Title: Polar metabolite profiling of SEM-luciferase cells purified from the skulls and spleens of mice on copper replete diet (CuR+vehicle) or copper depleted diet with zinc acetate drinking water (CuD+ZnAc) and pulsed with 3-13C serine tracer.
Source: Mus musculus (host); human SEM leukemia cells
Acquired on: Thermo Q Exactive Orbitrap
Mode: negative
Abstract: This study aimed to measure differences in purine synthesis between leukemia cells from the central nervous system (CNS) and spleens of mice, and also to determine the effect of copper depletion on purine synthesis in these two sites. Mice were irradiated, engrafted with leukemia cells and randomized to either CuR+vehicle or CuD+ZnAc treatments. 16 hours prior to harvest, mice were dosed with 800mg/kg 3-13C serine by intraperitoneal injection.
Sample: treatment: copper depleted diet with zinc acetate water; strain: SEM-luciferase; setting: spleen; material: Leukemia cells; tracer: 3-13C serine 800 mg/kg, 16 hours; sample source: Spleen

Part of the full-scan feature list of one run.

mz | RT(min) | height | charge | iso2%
311.881 | 12.58 | 9.5e4 | - | -
101.025 | 12.60 | 1.8e6 | - | -
97.030 | 12.60 | 3.3e5 | - | -
126.028 | 12.60 | 2.4e5 | - | -
356.027 | 12.60 | 2.4e5 | - | -
205.036 | 12.60 | 1.1e5 | - | -
170.119 | 12.60 | 1.0e5 | - | -
182.994 | 12.60 | 8.9e4 | - | -
169.015 | 12.62 | 8.3e5 | - | -
240.052 | 12.62 | 1.6e5 | - | -
116.979 | 12.62 | 1.5e5 | - | -
233.031 | 12.62 | 1.2e5 | - | -
206.046 | 12.62 | 1.1e5 | - | -
341.110 | 12.62 | 9.2e4 | - | -
268.047 | 12.64 | 1.7e5 | - | -
162.020 | 12.64 | 1.0e5 | - | -
323.063 | 12.66 | 3.6e5 | - | -
131.083 | 12.66 | 1.9e5 | - | -
426.059 | 12.66 | 1.6e5 | - | -
163.062 | 12.66 | 1.2e5 | - | -
124.004 | 12.66 | 8.7e4 | - | -
490.876 | 12.68 | 1.4e5 | - | -
127.898 | 12.68 | 1.1e5 | - | -
386.035 | 12.68 | 1.0e5 | - | -
346.057 | 12.68 | 8.7e4 | - | -
337.042 | 12.70 | 1.4e6 | 1 | -
321.047 | 12.70 | 4.0e5 | - | -
138.968 | 12.70 | 3.0e5 | - | -
387.058 | 12.70 | 1.7e5 | - | -
153.992 | 12.70 | 1.5e5 | - | -
353.037 | 12.70 | 1.3e5 | - | -
143.072 | 12.70 | 1.2e5 | - | -
154.964 | 12.70 | 9.5e4 | - | -
87.045 | 12.70 | 8.6e4 | - | -
150.020 | 12.70 | 8.6e4 | - | -
231.955 | 12.72 | 3.4e5 | - | -
175.017 | 12.72 | 2.1e5 | - | -
175.033 | 12.72 | 2.0e5 | - | -
254.992 | 12.72 | 2.0e5 | - | -
309.047 | 12.72 | 1.4e5 | - | -
290.968 | 12.72 | 1.1e5 | - | -
461.058 | 12.72 | 1.0e5 | - | -
185.969 | 12.74 | 5.2e5 | - | -
515.090 | 12.74 | 1.9e5 | - | -
388.946 | 12.74 | 1.4e5 | - | -
318.892 | 12.74 | 1.3e5 | - | -
381.032 | 12.74 | 1.2e5 | - | -
207.024 | 12.74 | 9.4e4 | - | -
199.062 | 12.74 | 9.3e4 | - | -
248.024 | 12.74 | 9.0e4 | - | -
136.004 | 12.74 | 8.8e4 | - | -
235.046 | 12.76 | 1.3e5 | - | -
123.999 | 12.78 | 3.0e6 | - | -
361.042 | 12.78 | 6.3e5 | - | -
426.938 | 12.78 | 5.8e5 | 1 | 15
390.033 | 12.78 | 2.3e5 | - | -
184.062 | 12.78 | 1.3e5 | - | -
641.929 | 12.78 | 1.2e5 | - | -
166.023 | 12.78 | 1.2e5 | - | -
148.994 | 12.78 | 1.2e5 | - | -
601.011 | 12.78 | 8.3e4 | - | -
579.029 | 12.80 | 1.4e6 | 1 | -
451.074 | 12.80 | 2.9e5 | - | -
179.035 | 12.80 | 1.2e5 | - | -
215.093 | 12.80 | 1.1e5 | - | -
155.035 | 12.80 | 1.0e5 | - | -
91.030 | 12.80 | 9.8e4 | - | -
230.963 | 12.81 | 2.4e5 | - | -
117.020 | 12.83 | 1.7e6 | - | -
565.937 | 12.83 | 4.4e5 | 1 | -
327.858 | 12.83 | 1.6e5 | - | -
603.976 | 12.83 | 1.1e5 | - | -
198.016 | 12.83 | 1.0e5 | - | -
278.999 | 12.83 | 1.0e5 | - | -
269.132 | 12.83 | 1.0e5 | - | -
272.471 | 12.85 | 5.6e5 | 2 | -
463.988 | 12.85 | 5.3e5 | 1 | -
345.059 | 12.85 | 2.1e5 | - | -
169.008 | 12.85 | 1.1e5 | - | -
162.020 | 12.85 | 1.1e5 | - | -
91.040 | 12.85 | 1.0e5 | - | -
82.961 | 12.85 | 8.6e4 | - | -
442.018 | 12.87 | 9.7e5 | - | -
349.043 | 12.87 | 6.3e5 | 1 | -
208.977 | 12.87 | 1.8e5 | - | -
87.045 | 12.87 | 1.0e5 | - | -
231.015 | 12.89 | 3.1e5 | - | -
231.051 | 12.89 | 2.4e5 | - | -
185.010 | 12.89 | 2.1e5 | - | -
166.999 | 12.89 | 1.5e5 | - | -
157.087 | 12.89 | 1.5e5 | - | -
405.069 | 12.89 | 1.1e5 | - | -
260.993 | 12.89 | 1.1e5 | - | -
167.035 | 12.89 | 1.0e5 | - | -
189.013 | 12.89 | 9.3e4 | - | -
245.031 | 12.91 | 1.7e6 | - | -
285.026 | 12.91 | 2.7e5 | - | -
199.025 | 12.91 | 1.2e5 | - | -
187.966 | 12.93 | 6.9e5 | - | -
313.005 | 12.93 | 5.7e5 | - | -
362.052 | 12.93 | 4.9e5 | - | -
396.972 | 12.93 | 2.4e5 | - | -
369.009 | 12.93 | 1.3e5 | - | -
313.998 | 12.93 | 1.2e5 | - | -
443.022 | 12.93 | 1.0e5 | - | -
186.041 | 12.93 | 9.2e4 | - | -
143.976 | 12.95 | 3.4e5 | - | -
189.041 | 12.95 | 2.4e5 | - | -
125.901 | 12.95 | 2.2e5 | - | -
305.063 | 12.95 | 1.9e5 | - | -
312.009 | 12.95 | 1.7e5 | - | -
223.025 | 12.95 | 1.0e5 | - | -
186.114 | 12.95 | 8.6e4 | - | -
303.037 | 12.97 | 5.4e5 | 1 | -
246.034 | 12.97 | 1.7e5 | - | -
158.010 | 12.97 | 1.0e5 | - | -
201.982 | 12.97 | 8.4e4 | - | -
187.025 | 12.99 | 3.3e5 | - | -
391.034 | 12.99 | 3.2e5 | - | -
533.079 | 12.99 | 2.5e5 | - | -
201.114 | 12.99 | 9.4e4 | - | -
164.072 | 12.99 | 9.1e4 | - | -
112.988 | 13.01 | 6.9e5 | - | -
241.036 | 13.01 | 1.1e5 | - | -
155.035 | 13.01 | 1.1e5 | - | -
249.026 | 13.01 | 1.0e5 | - | -
191.057 | 13.01 | 1.0e5 | - | -
148.994 | 13.01 | 9.7e4 | - | -
111.009 | 13.03 | 2.6e6 | - | -
101.025 | 13.03 | 2.4e6 | - | -
142.999 | 13.03 | 1.3e6 | - | -
157.015 | 13.03 | 8.6e5 | - | -
219.015 | 13.03 | 3.3e5 | - | -
210.987 | 13.03 | 1.7e5 | - | -
241.218 | 13.03 | 1.1e5 | - | -
222.041 | 13.03 | 1.1e5 | - | -
313.879 | 13.03 | 9.9e4 | - | -
297.884 | 13.05 | 5.3e5 | - | -
175.017 | 13.05 | 2.2e5 | - | -
290.033 | 13.05 | 1.0e5 | - | -
196.026 | 13.05 | 9.6e4 | - | -
407.029 | 13.05 | 8.9e4 | - | -
150.020 | 13.05 | 8.9e4 | - | -
295.886 | 13.07 | 7.1e5 | - | -
124.988 | 13.07 | 4.8e5 | - | -
301.021 | 13.07 | 1.6e5 | - | -
219.052 | 13.07 | 1.2e5 | - | -
108.022 | 13.09 | 1.2e5 | - | -
276.037 | 13.09 | 1.1e5 | - | -
265.057 | 13.09 | 1.0e5 | - | -
210.041 | 13.09 | 9.0e4 | - | -
215.998 | 13.11 | 3.2e5 | - | -
139.052 | 13.11 | 1.1e5 | - | -
251.962 | 13.11 | 1.0e5 | - | -
183.030 | 13.11 | 9.0e4 | - | -
150.002 | 13.11 | 8.5e4 | - | -
175.033 | 13.13 | 2.3e5 | - | -
175.019 | 13.13 | 2.0e5 | - | -
591.086 | 13.13 | 1.4e5 | - | -
139.040 | 13.13 | 9.8e4 | - | -
243.180 | 13.13 | 9.5e4 | - | -
265.021 | 13.13 | 8.5e4 | - | -
193.036 | 13.13 | 8.3e4 | - | -
396.972 | 13.15 | 2.1e5 | - | -
287.042 | 13.15 | 9.1e4 | - | -
144.976 | 13.15 | 8.4e4 | - | -
125.900 | 13.17 | 2.1e5 | - | -
203.020 | 13.17 | 1.4e5 | - | -
94.983 | 13.17 | 1.1e5 | - | -
311.881 | 13.17 | 1.1e5 | - | -
91.030 | 13.17 | 9.4e4 | - | -
338.046 | 13.17 | 8.7e4 | - | -
370.040 | 13.17 | 8.2e4 | - | -
209.977 | 13.19 | 8.4e4 | - | -
210.973 | 13.23 | 3.2e5 | - | -
146.025 | 13.23 | 9.2e4 | - | -
235.122 | 13.23 | 9.0e4 | - | -
254.016 | 13.24 | 6.3e5 | - | -
175.033 | 13.24 | 2.0e5 | - | -
146.018 | 13.24 | 1.8e5 | - | -
292.978 | 13.24 | 1.6e5 | - | -
373.023 | 13.24 | 1.1e5 | - | -
116.007 | 13.24 | 8.3e4 | - | -
233.945 | 13.26 | 1.2e5 | - | -
241.218 | 13.26 | 9.2e4 | - | -
130.015 | 13.26 | 8.6e4 | - | -
388.946 | 13.26 | 8.3e4 | - | -
125.900 | 13.28 | 2.5e5 | - | -
365.038 | 13.28 | 1.6e5 | - | -
367.053 | 13.30 | 6.1e5 | - | -
370.956 | 13.30 | 1.9e5 | - | -
140.983 | 13.30 | 9.8e4 | - | -
272.985 | 13.30 | 9.5e4 | - | -
151.052 | 13.30 | 9.4e4 | - | -
235.954 | 13.30 | 9.1e4 | - | -
94.984 | 13.30 | 8.6e4 | - | -
82.961 | 13.30 | 8.3e4 | - | -
226.997 | 13.32 | 5.2e5 | - | -
319.032 | 13.32 | 3.5e5 | - | -
231.948 | 13.32 | 2.5e5 | - | -
